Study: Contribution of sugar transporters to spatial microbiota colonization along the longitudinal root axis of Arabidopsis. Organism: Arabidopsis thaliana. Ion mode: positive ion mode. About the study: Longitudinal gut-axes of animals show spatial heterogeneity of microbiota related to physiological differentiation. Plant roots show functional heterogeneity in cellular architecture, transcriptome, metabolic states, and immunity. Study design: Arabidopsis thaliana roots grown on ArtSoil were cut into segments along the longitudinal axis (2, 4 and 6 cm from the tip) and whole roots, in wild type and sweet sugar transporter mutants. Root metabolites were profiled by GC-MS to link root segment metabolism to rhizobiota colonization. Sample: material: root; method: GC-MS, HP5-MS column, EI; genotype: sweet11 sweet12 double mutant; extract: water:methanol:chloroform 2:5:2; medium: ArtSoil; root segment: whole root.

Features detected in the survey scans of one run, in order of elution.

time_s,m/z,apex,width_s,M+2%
928,243.0,3.5e3,2,-
929,332.1,5.2e3,2,-
929,190.1,4.7e3,2,-
929,110.0,3.4e3,2,-
929,447.1,2.7e3,2,28
930,327.1,5.9e3,2,-
930,411.1,3.0e3,2,11
931,230.1,5.8e3,2,-
932,117.0,1.8e4,3,-
932,116.0,9.3e3,2,-
932,161.0,3.8e3,2,-
932,128.0,4.3e3,2,-
932,272.1,2.6e3,1,-
932,361.2,2.0e4,1,18
932,156.1,5.0e3,2,-
932,247.1,4.5e3,2,-
932,286.2,1.4e4,2,7
932,160.1,2.8e3,2,-
932,102.0,3.4e3,3,-
933,157.1,1.0e4,3,-
933,291.1,6.2e3,2,-
933,231.1,3.2e3,4,-
933,307.1,1.6e4,2,14
933,359.1,1.5e4,2,-
933,277.1,1.4e4,2,-
933,204.1,1.4e4,2,-
933,129.0,1.3e4,3,-
933,191.1,1.2e4,3,-
933,229.1,9.2e3,2,-
933,220.1,3.9e3,2,-
933,189.0,2.0e4,2,-
933,433.2,1.3e4,2,-
933,435.2,1.1e4,2,-
933,331.1,8.8e3,2,-
933,143.0,7.4e3,3,-
933,345.1,5.2e3,2,-
933,278.1,5.1e3,2,-
933,245.1,5.1e3,2,-
933,190.0,5.0e3,2,-
933,423.2,3.5e3,2,-
933,279.1,3.4e3,2,-
933,406.1,2.5e3,2,-
934,297.1,5.9e3,3,-
935,221.1,2.2e4,2,13
935,295.1,9.9e3,2,-
935,281.0,7.6e3,2,-
935,270.2,7.3e3,2,-
935,369.1,4.5e3,2,-
935,296.1,3.5e3,2,-
935,355.0,2.9e3,2,-
936,170.0,4.2e3,2,-
936,246.1,3.8e3,2,-
938,98.1,2.3e4,2,-
938,134.0,2.0e4,2,-
938,257.2,1.8e4,2,-
938,72.1,1.6e4,2,-
938,67.1,1.6e4,2,-
938,111.1,1.5e4,2,-
938,105.0,1.5e4,2,-
938,84.1,1.5e4,2,-
938,71.1,1.4e4,2,-
938,61.0,1.4e4,2,8
938,109.1,1.2e4,2,-
938,89.0,1.2e4,2,-
938,299.2,1.2e4,2,10
938,99.0,1.1e4,2,-
938,227.1,1.1e4,2,-
938,188.1,9.8e3,2,-
938,173.1,9.4e3,2,-
938,101.0,8.5e3,2,-
938,112.0,8.2e3,2,-
938,283.2,8.0e3,2,-
938,241.1,8.0e3,2,-
938,213.1,7.8e3,2,-
938,135.1,7.5e3,2,-
938,93.0,7.4e3,2,-
938,174.1,6.5e3,2,-
938,195.1,6.2e3,2,-
938,96.1,6.1e3,2,-
938,121.1,6.1e3,2,-
938,126.0,6.0e3,3,-
938,154.1,5.5e3,2,-
938,82.1,5.2e3,2,-
938,68.1,4.8e3,2,-
938,86.0,4.3e3,2,-
938,123.1,4.1e3,2,-
938,113.1,3.9e3,2,-
938,182.1,3.7e3,2,-
938,139.0,3.4e3,2,-
938,88.0,2.9e3,2,-
938,168.1,2.5e3,2,-
938,80.0,2.5e3,3,-
938,204.1,2.1e4,2,-
938,271.1,2.0e4,2,12
938,229.1,2.0e4,2,-
938,171.1,1.8e4,2,-
938,169.1,1.2e4,2,-
938,85.1,1.1e4,2,-
938,157.0,1.1e4,2,-
938,215.1,1.0e4,2,-
938,70.1,9.2e3,2,-
938,199.1,7.9e3,2,-
938,230.1,7.4e3,2,-
938,115.0,6.4e3,2,-
938,216.1,5.9e3,3,-
938,107.0,5.8e3,2,-
938,327.2,5.7e3,2,-
938,87.0,5.2e3,2,-
938,255.1,5.2e3,2,-
938,125.1,4.9e3,2,-
938,172.1,4.9e3,2,-
938,91.0,4.9e3,2,-
938,155.0,4.8e3,3,-
938,311.2,4.1e3,2,-
938,153.1,3.9e3,2,-
938,259.1,3.7e3,3,-
938,175.0,3.6e3,2,-
938,162.0,3.6e3,2,-
938,209.1,3.2e3,2,-
938,110.0,2.8e3,4,-
938,90.0,2.5e3,2,-
938,158.0,2.5e3,2,-
938,191.1,1.0e4,2,-
938,231.1,7.0e3,2,-
938,331.2,6.0e3,2,-
938,163.0,3.7e3,2,-
938,332.1,3.4e3,2,-
938,220.1,2.7e3,2,-
938,258.1,5.0e3,2,-
942,117.0,2.3e4,2,-
942,238.2,1.2e4,1,9
942,169.1,9.1e3,2,-
942,306.1,4.7e3,2,-
942,155.0,4.4e3,2,-
942,98.0,3.8e3,2,-
942,113.0,2.9e3,2,-
942,321.1,2.5e3,2,-
942,333.1,1.3e4,2,18
942,292.1,1.1e4,2,-
942,293.1,3.7e3,2,-
942,320.1,3.6e3,3,-
942,277.1,3.4e3,3,-
942,305.1,1.3e4,2,-
942,319.1,9.5e3,3,-
943,318.1,3.1e3,2,-
944,201.1,2.7e3,3,-
944,234.0,5.5e3,2,-
944,264.0,2.9e3,2,-
945,146.1,3.5e3,1,-
947,144.0,4.3e3,2,-
947,232.0,3.5e3,2,-
951,302.1,3.3e3,2,-
952,289.1,5.0e3,2,-
952,200.0,3.1e3,3,-
953,156.0,9.9e3,2,-
953,354.1,6.5e3,2,14
955,292.1,4.3e3,2,-
956,333.1,8.1e3,2,-
956,174.0,8.1e3,3,-
956,115.0,6.9e3,3,-
956,86.0,3.4e3,4,-
956,132.0,7.0e3,3,-
956,187.1,6.5e3,3,-
956,175.0,5.4e3,4,-
956,70.0,3.9e3,4,-
957,101.0,1.7e4,3,-
957,173.0,1.4e4,3,-
957,116.1,1.2e4,3,-
957,171.0,1.2e4,3,-
957,188.1,1.0e4,3,-
957,72.1,8.8e3,6,-
957,99.0,6.3e3,3,-
957,102.0,5.7e3,3,-
957,71.0,3.9e3,4,-
957,285.1,3.6e3,3,-
957,172.0,9.1e3,2,-
957,242.1,5.2e3,2,-
957,201.1,4.2e3,3,-
957,357.1,2.8e3,3,-
957,61.0,2.6e3,3,-
957,146.1,4.9e3,2,-
960,144.0,3.2e3,3,-
960,232.1,7.1e3,3,-
960,227.0,1.5e4,2,-
960,257.1,1.4e4,10,-
960,130.0,1.2e4,4,-
960,186.0,1.0e4,2,-
960,202.0,9.4e3,2,-
960,158.0,8.0e3,2,-
960,213.1,7.2e3,2,-
960,84.0,5.3e3,2,-
960,128.0,4.7e3,3,-
960,216.1,4.7e3,2,-
960,170.0,4.5e3,2,-
960,185.0,4.4e3,3,-
960,184.0,3.8e3,2,-
960,241.0,3.0e3,3,-
960,437.2,2.4e4,11,-
960,142.0,5.1e3,19,-
960,156.0,4.6e3,3,-
960,146.1,3.9e3,2,-
960,211.0,2.8e3,2,-
960,200.0,2.8e3,2,-
960,114.0,2.7e3,2,-
961,383.2,8.5e3,2,17
961,439.2,5.3e3,11,-
961,187.0,6.9e3,3,-
961,290.1,3.1e3,2,-
963,146.1,9.4e3,1,-
963,118.0,5.4e3,5,-
963,310.1,4.5e3,3,-
963,410.2,4.1e3,2,22
963,309.1,1.3e4,4,-
963,292.1,4.5e3,5,-
963,303.1,4.0e3,10,-
963,382.2,3.1e3,2,-
964,338.1,3.4e3,2,15
964,467.2,2.6e3,5,-
964,279.1,3.0e3,6,-
964,324.1,1.3e4,5,-
964,264.0,4.2e3,5,-
965,466.2,6.5e3,5,-
965,275.0,3.1e3,5,-
965,248.1,1.3e4,5,-
965,278.1,5.5e3,5,-
965,255.1,5.0e3,4,-
965,274.0,4.0e3,6,-
965,87.0,3.4e3,6,-
965,106.0,3.1e3,10,-
965,336.1,2.5e3,4,-
965,277.1,1.6e4,5,-
965,351.1,1.5e4,5,21
965,345.1,9.3e3,5,-
965,263.1,9.0e3,6,-
965,215.1,6.6e3,12,-
965,347.1,6.4e3,10,26
965,249.1,2.3e4,5,-
965,233.0,1.1e4,8,-
965,334.1,8.9e3,6,-
965,287.1,7.3e3,5,-
965,250.0,6.7e3,6,-
965,161.0,5.8e3,5,-
965,335.1,5.3e3,5,-
965,376.1,4.6e3,6,-
965,346.1,3.9e3,5,-
966,306.1,1.6e4,5,-
966,119.0,1.4e4,6,-
966,291.1,1.2e4,5,-
966,91.0,8.1e3,8,-
966,234.0,3.2e3,8,-
966,273.1,1.5e4,5,-
966,230.1,9.2e3,9,-
966,247.1,6.9e3,5,-
966,365.1,6.0e3,4,-
966,89.0,5.6e3,4,-
966,141.0,3.9e3,12,-
966,251.0,3.6e3,5,-
966,265.0,3.1e3,5,-
966,157.0,2.1e4,5,-
966,143.0,1.6e4,5,-
966,333.1,7.1e3,3,-
966,453.2,5.3e3,3,22
966,135.0,4.8e3,6,-
966,318.1,3.7e3,5,-
966,377.1,3.5e3,5,-
966,183.0,3.2e3,3,-
966,435.2,2.9e3,4,-
966,83.0,2.9e3,8,-
966,229.1,2.0e4,4,-
966,220.1,1.9e4,2,-
966,131.0,1.9e4,9,-
966,221.1,1.8e4,5,16
966,163.1,1.4e4,3,-
966,332.1,1.3e4,2,-
966,145.0,7.4e3,4,-
966,451.2,7.0e3,3,-
966,155.0,7.0e3,2,-
966,177.0,5.6e3,3,22
966,317.1,4.9e3,5,-
966,113.0,4.2e3,5,-
966,151.0,3.3e3,5,-
966,199.0,3.0e3,9,-
966,81.0,2.9e3,4,-
966,235.0,2.9e3,5,-
966,97.0,2.8e3,5,-
966,242.1,2.8e3,2,-
966,231.1,2.1e4,3,-
966,245.1,1.4e4,2,-
966,203.1,1.2e4,3,-
966,134.0,6.6e3,8,-
966,241.1,5.4e3,2,-
966,293.1,4.9e3,5,29
966,246.1,4.4e3,3,-
966,227.1,3.0e3,2,-
966,109.0,2.8e3,2,-
969,289.1,3.7e3,2,-
974,143.0,8.9e3,2,-
974,245.1,2.8e3,3,-
974,277.1,2.6e3,2,-
974,293.1,1.6e4,2,-
974,131.0,1.5e4,5,-
974,441.2,1.4e4,2,23
974,456.2,1.2e4,2,24
974,190.1,6.9e3,2,-
974,161.1,5.9e3,2,-
974,203.1,5.4e3,2,-
974,382.1,4.8e3,2,-
974,215.1,4.2e3,2,-
974,135.0,4.2e3,2,-
974,317.2,4.0e3,2,-
974,175.0,3.5e3,3,-
974,345.1,3.4e3,2,-
974,406.2,2.6e3,2,-
974,244.1,2.6e3,2,-
975,205.1,2.1e4,2,-
975,393.2,2.0e4,2,22
975,507.3,1.4e4,2,-
975,189.0,1.0e4,2,-
975,206.1,7.9e3,2,-
975,243.1,7.7e3,2,-
975,130.0,7.4e3,3,-
975,343.1,7.3e3,2,-
975,134.0,7.1e3,3,-
975,230.1,6.8e3,2,-
975,419.2,6.3e3,2,26
975,177.0,6.1e3,2,-
975,157.0,5.4e3,2,-
975,509.3,4.5e3,2,11
975,231.1,4.4e3,2,-
975,344.1,3.1e3,2,-
975,145.0,2.7e3,3,-
975,331.1,2.7e3,2,-
975,271.1,2.5e3,2,-
975,417.1,3.4e3,2,-
976,207.0,1.4e4,4,-
976,295.1,5.0e3,3,24
976,429.1,8.5e3,2,-
976,415.0,5.5e3,2,-
976,503.1,4.8e3,2,-
976,327.0,3.6e3,3,-
976,504.1,3.1e3,2,-
976,431.1,2.7e3,2,-
976,324.9,2.6e3,2,-
976,341.0,7.9e3,2,-
976,401.0,3.8e3,2,-
976,358.1,1.9e4,2,8
976,233.1,8.2e3,2,-
981,117.0,7.0e3,2,-
981,327.2,5.8e3,2,14
981,132.0,4.1e3,2,-
984,361.2,7.3e3,1,13
985,169.0,2.5e3,2,-
986,89.0,2.5e3,2,-
986,319.1,2.2e4,2,16
986,205.1,1.3e4,2,-
986,157.0,3.1e3,3,-
986,327.3,1.6e4,2,9
986,97.0,2.6e3,2,-
988,305.1,3.0e3,2,-
989,292.1,2.7e3,2,-
989,290.1,1.0e4,2,-
989,291.1,3.6e3,3,-
990,217.1,1.7e4,2,11
990,301.1,6.2e3,2,16
990,316.1,1.9e4,2,12
990,202.0,6.1e3,2,-
993,204.1,1.8e4,2,-
993,205.1,5.4e3,2,-
993,293.1,3.9e3,2,28
995,155.1,3.9e3,2,-
996,157.1,7.5e3,2,13
996,139.1,3.3e3,2,-
996,83.1,2.7e3,2,-
996,97.0,3.0e3,2,-
998,319.1,7.8e3,4,17
1001,221.1,1.4e4,2,14
1001,295.1,6.4e3,2,-
1001,281.0,5.5e3,2,20
1001,369.1,3.7e3,2,-
1002,83.1,2.8e3,4,-
1002,157.1,1.1e4,3,11
1002,126.0,7.3e3,3,-
1002,155.0,4.8e3,2,-
1002,139.1,4.6e3,3,-
1002,231.1,2.5e3,2,-
1002,97.1,4.3e3,3,-
1002,229.1,4.1e3,2,-
1002,111.1,3.4e3,3,-
1002,143.0,2.7e3,2,-
1005,218.1,4.7e3,3,-
1007,221.0,3.8e3,2,-
1009,361.1,2.8e3,2,21
1012,157.1,8.9e3,2,-
1012,96.1,8.3e3,6,-
1012,97.1,6.4e3,6,-
1012,82.1,6.1e3,2,-
1012,150.1,6.0e3,2,-
1012,155.0,4.2e3,2,-
1012,220.2,3.8e3,2,-
1012,136.1,3.8e3,2,-
